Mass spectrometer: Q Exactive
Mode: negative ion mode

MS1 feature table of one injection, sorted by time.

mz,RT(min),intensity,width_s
325.005,4.60,4.7e4,46
247.027,4.60,4.6e4,4
117.053,4.63,8.8e4,10
89.047,4.63,8.4e4,18
137.036,4.63,7.8e4,30
170.092,4.65,1.1e5,25
125.900,4.65,9.8e4,12
221.042,4.65,7.5e4,6
842.563,4.65,5.1e4,7
425.075,4.67,4.3e4,28
411.085,4.68,1.9e5,52
420.060,4.68,1.5e5,33
409.045,4.68,1.4e5,31
466.054,4.68,1.4e5,44
423.048,4.68,1.3e5,30
228.052,4.68,1.3e5,36
117.016,4.68,1.2e5,9
117.024,4.68,8.4e4,16
446.076,4.68,6.1e4,34
83.025,4.68,5.1e4,6
507.117,4.68,4.4e4,6
220.943,4.68,4.4e4,6
436.092,4.69,1.0e5,43
396.051,4.70,9.8e4,28
887.569,4.70,8.8e4,18
175.042,4.70,6.8e4,7
113.024,4.70,6.6e4,34
250.057,4.70,4.8e4,21
257.030,4.70,4.7e4,4
293.069,4.70,4.4e4,28
105.019,4.72,2.9e5,89
488.086,4.72,6.1e4,18
171.067,4.72,5.1e4,60
157.051,4.72,5.1e4,6
453.108,4.74,1.1e5,42
103.040,4.75,5.8e4,7
89.003,4.75,5.3e4,15
84.046,4.75,5.2e4,6
233.155,4.75,4.7e4,13
154.088,4.75,4.6e4,6
709.074,4.77,8.5e4,30
101.036,4.77,7.9e4,69
137.025,4.77,5.7e4,27
433.081,4.77,4.7e4,27
375.074,4.77,4.6e4,9
259.066,4.79,3.6e5,36
349.059,4.80,4.7e5,4
76.970,4.80,2.2e5,270
305.069,4.80,1.8e5,3
182.991,4.80,1.0e5,47
277.074,4.80,8.9e4,4
392.065,4.80,7.7e4,4
196.867,4.80,6.5e4,30
395.065,4.80,5.6e4,4
435.095,4.80,5.6e4,27
153.031,4.80,5.2e4,22
145.010,4.80,5.1e4,6
182.046,4.80,4.7e4,6
199.025,4.80,4.3e4,9
345.064,4.82,2.4e5,46
107.934,4.82,6.3e4,25
88.041,4.82,6.2e4,64
93.035,4.82,5.4e4,27
205.160,4.82,5.3e4,18
480.104,4.82,5.2e4,36
195.042,4.82,4.9e4,25
368.056,4.84,1.2e5,27
405.085,4.85,1.5e5,64
125.900,4.85,9.4e4,6
181.051,4.85,8.6e4,37
346.059,4.87,2.5e5,29
272.042,4.87,2.0e5,48
653.102,4.87,1.2e5,31
100.041,4.87,9.0e4,39
841.157,4.87,8.5e4,25
428.069,4.87,6.1e4,36
318.047,4.87,5.4e4,17
89.028,4.87,5.2e4,7
238.979,4.87,5.2e4,15
168.031,4.87,5.0e4,45
219.051,4.87,4.8e4,19
795.148,4.87,4.7e4,12
112.040,4.87,4.7e4,9
316.068,4.87,4.6e4,15
266.067,4.90,7.9e4,51
447.096,4.90,7.3e4,85
346.040,4.90,6.1e4,43
404.065,4.92,7.9e4,50
915.192,4.92,9.9e4,54
245.078,4.92,8.0e4,21
110.025,4.95,1.8e5,95
145.010,4.95,5.6e4,12
129.015,4.95,5.2e4,13
371.975,4.95,5.1e4,49
146.046,4.97,2.7e5,73
98.025,4.97,1.9e5,149
126.020,4.97,9.0e4,107
901.176,4.97,7.2e4,60
713.124,4.97,4.6e4,7
167.047,4.97,4.4e4,10
